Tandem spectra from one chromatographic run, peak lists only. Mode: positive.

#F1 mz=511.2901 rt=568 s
> 90.9783 ... 7
> 101.0561 ... 4
> 131.0677 ... 6
> 142.9382 ... 100
> 144.9446 ... 10
> 158.9628 ... 4
> 160.9498 ... 31
> 206.8948 ... 5
> 284.8192 ... 6
> 338.8327 ... 4
> 345.1661 ... 5
> 362.8289 ... 4
> 364.8310 ... 5
> 378.8216 ... 6
> 396.8496 ... 5
> 468.0513 ... 5
> 469.3753 ... 5

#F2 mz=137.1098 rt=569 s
> 95.0622 ... 100
> 97.0702 ... 57
> 107.0600 ... 68
> 110.0715 ... 71

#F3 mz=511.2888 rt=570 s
> 142.9376 ... 100
> 160.9424 ... 9
> 222.9093 ... 6
> 226.9538 ... 4
> 251.0065 ... 6
> 276.9873 ... 5
> 284.8805 ... 10
> 340.9766 ... 10
> 344.8044 ... 8
> 362.8451 ... 9
> 365.7953 ... 5
> 396.8435 ... 9
> 398.8913 ... 9
> 416.8741 ... 5
> 419.8624 ... 5
> 450.8341 ... 4
> 469.3763 ... 14
> 511.2842 ... 20

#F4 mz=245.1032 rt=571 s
> 107.9658 ... 14
> 148.0883 ... 16
> 185.1125 ... 15
> 245.1000 ... 100

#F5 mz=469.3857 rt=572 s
> 159.0227 ... 83
> 240.9163 ... 26
> 271.0378 ... 93
> 287.1682 ... 63
> 362.8290 ... 62
> 385.3853 ... 58
> 401.0875 ... 100
> 407.8553 ... 94
> 423.8489 ... 78
> 453.4428 ... 57
> 467.2939 ... 33

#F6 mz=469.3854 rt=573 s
> 232.1976 ... 14
> 287.1748 ... 24
> 303.8523 ... 14
> 337.1127 ... 17
> 357.8292 ... 9
> 358.8412 ... 8
> 405.7834 ... 13
> 422.7932 ... 19
> 469.3792 ... 100

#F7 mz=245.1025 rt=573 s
> 162.0996 ... 77
> 186.0756 ... 100
> 189.1095 ... 69
> 201.1327 ... 63
> 203.1328 ... 63

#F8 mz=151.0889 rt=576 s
> 82.9432 ... 7
> 110.0839 ... 56
> 111.0969 ... 51
> 124.0874 ... 100
> 135.0661 ... 33

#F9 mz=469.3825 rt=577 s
> 147.1207 ... 22
> 232.0073 ... 15
> 280.8511 ... 25
> 281.2924 ... 3
> 287.1706 ... 12
> 298.8815 ... 8
> 344.8120 ... 12
> 346.7420 ... 6
> 352.8308 ... 13
> 400.9447 ... 12
> 424.7811 ... 12
> 449.1983 ... 13
> 454.1589 ... 23
> 469.3817 ... 100

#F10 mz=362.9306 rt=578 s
> 90.9779 ... 44
> 158.9659 ... 28
> 226.9545 ... 100
> 244.9858 ... 7
> 246.9964 ... 13
> 250.0891 ... 10
> 291.1708 ... 11
> 294.9386 ... 14
> 300.8988 ... 14
> 361.1432 ... 13
> 361.1705 ... 8

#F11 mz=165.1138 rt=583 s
> 125.0770 ... 100
> 136.1163 ... 88

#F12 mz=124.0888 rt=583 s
> 84.0562 ... 1
> 105.9545 ... 1
> 124.0880 ... 100

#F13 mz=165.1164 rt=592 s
> 83.0615 ... 100
> 124.0858 ... 63

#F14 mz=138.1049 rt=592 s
> 110.0848 ... 26
> 138.1015 ... 100

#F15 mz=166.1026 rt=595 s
> 82.9433 ... 13
> 83.0609 ... 18
> 85.0378 ... 20
> 123.0938 ... 9
> 124.0880 ... 100
> 148.0877 ... 17

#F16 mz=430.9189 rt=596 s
> 90.9636 ... 9
> 158.9591 ... 4
> 226.9514 ... 100
> 278.9073 ... 10
> 293.0573 ... 8
> 294.0490 ... 5
> 294.8837 ... 5
> 300.8822 ... 10
> 300.9427 ... 9
> 362.9296 ... 5
> 368.8667 ... 18
> 429.2476 ... 4
> 429.3529 ... 3

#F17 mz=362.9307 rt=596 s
> 90.9749 ... 9
> 158.9657 ... 54
> 226.9516 ... 100
> 227.9533 ... 4
> 294.9529 ... 5
> 300.8834 ... 11

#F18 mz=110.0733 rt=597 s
> 74.9758 ... 9
> 79.0189 ... 9
> 79.1035 ... 3
> 88.0245 ... 22
> 92.9482 ... 8
> 97.0181 ... 12
> 98.0106 ... 11
> 107.0254 ... 1
> 107.9984 ... 7
> 110.0713 ... 100

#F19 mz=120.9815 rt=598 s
> 84.9599 ... 100
> 102.9707 ... 49
> 120.9810 ... 41

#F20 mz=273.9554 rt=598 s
> 84.9583 ... 3
> 124.1267 ... 3
> 144.9935 ... 4
> 158.9254 ... 7
> 170.9044 ... 4
> 186.9211 ... 8
> 194.9495 ... 5
> 198.9482 ... 3
> 202.9305 ... 4
> 204.9365 ... 6
> 212.9629 ... 4
> 214.9164 ... 15
> 214.9765 ... 4
> 215.9213 ... 4
> 218.9083 ... 6
> 222.9463 ... 6
> 224.9281 ... 3
> 232.1304 ... 4
> 232.9272 ... 19
> 234.9157 ... 5
> 236.9222 ... 6
> 237.9309 ... 4
> 238.8787 ... 3
> 241.9358 ... 4
> 250.9404 ... 100
> 252.9958 ... 5
> 254.9336 ... 18
> 261.9290 ... 9
> 262.0941 ... 4
> 263.9280 ... 4
> 264.8794 ... 3
> 268.9505 ... 21
> 272.1635 ... 4
> 273.9584 ... 8

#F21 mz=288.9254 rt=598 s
> 158.8962 ... 16
> 158.9298 ... 15
> 174.9003 ... 18
> 200.9033 ... 16
> 202.9004 ... 26
> 203.1044 ... 14
> 206.8916 ... 14
> 209.0646 ... 14
> 214.9151 ... 23
> 218.8940 ... 33
> 224.9283 ... 34
> 228.9166 ... 15
> 230.8899 ... 26
> 232.9272 ... 25
> 234.9208 ... 27
> 236.9104 ... 16
> 238.9173 ... 20
> 247.8874 ... 15
> 248.9012 ... 31
> 250.9036 ... 14
> 250.9400 ... 47
> 251.9375 ... 13
> 252.9063 ... 19
> 252.9290 ... 51
> 257.9114 ... 20
> 261.9320 ... 100
> 266.9137 ... 86
> 267.9189 ... 15
> 268.9529 ... 21
> 272.9271 ... 34
> 275.9323 ... 13
> 276.8959 ... 15
> 282.9075 ... 29
> 283.9221 ... 35
> 284.9203 ... 29
> 286.9153 ... 16

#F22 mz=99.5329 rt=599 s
> 79.0187 ... 39
> 88.0241 ... 100
> 91.0258 ... 4
> 97.0099 ... 10
> 97.0292 ... 75

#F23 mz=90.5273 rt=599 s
> 79.0181 ... 37
> 82.1931 ... 4
> 83.1843 ... 4
> 88.0237 ... 100
> 90.5249 ... 25

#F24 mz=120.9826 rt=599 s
> 84.9601 ... 100
> 102.9707 ... 58
> 120.9820 ... 44

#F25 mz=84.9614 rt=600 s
> 84.9604 ... 100

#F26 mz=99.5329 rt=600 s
> 78.0023 ... 3
> 79.0183 ... 21
> 80.9935 ... 7
> 87.0051 ... 6
> 88.0236 ... 100
> 96.0083 ... 6
> 97.0290 ... 65
> 98.0258 ... 5

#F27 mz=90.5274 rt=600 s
> 79.0183 ... 20
> 81.5258 ... 4
> 81.8818 ... 4
> 88.0230 ... 100
> 88.5205 ... 9
> 90.5275 ... 17

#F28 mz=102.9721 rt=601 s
> 79.0204 ... 5
> 84.9600 ... 100
> 85.0046 ... 3
> 88.0243 ... 22
> 94.0267 ... 3
> 97.0294 ... 13
> 100.0309 ... 5
> 102.9709 ... 33

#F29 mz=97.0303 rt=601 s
> 79.0003 ... 92
> 87.0032 ... 100

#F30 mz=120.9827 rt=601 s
> 84.9603 ... 100
> 88.0242 ... 3
> 102.9706 ... 55
> 120.9817 ... 26

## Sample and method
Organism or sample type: Homo sapiens
Instrument: maXis
Clinical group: healthy
Method: C18 reverse phase, ESI positive, maXis
Material: facial skin swab
Extract: ethanol-water 1:1
Dataset: Shiseido skin samples
Tags: skin, beauty products
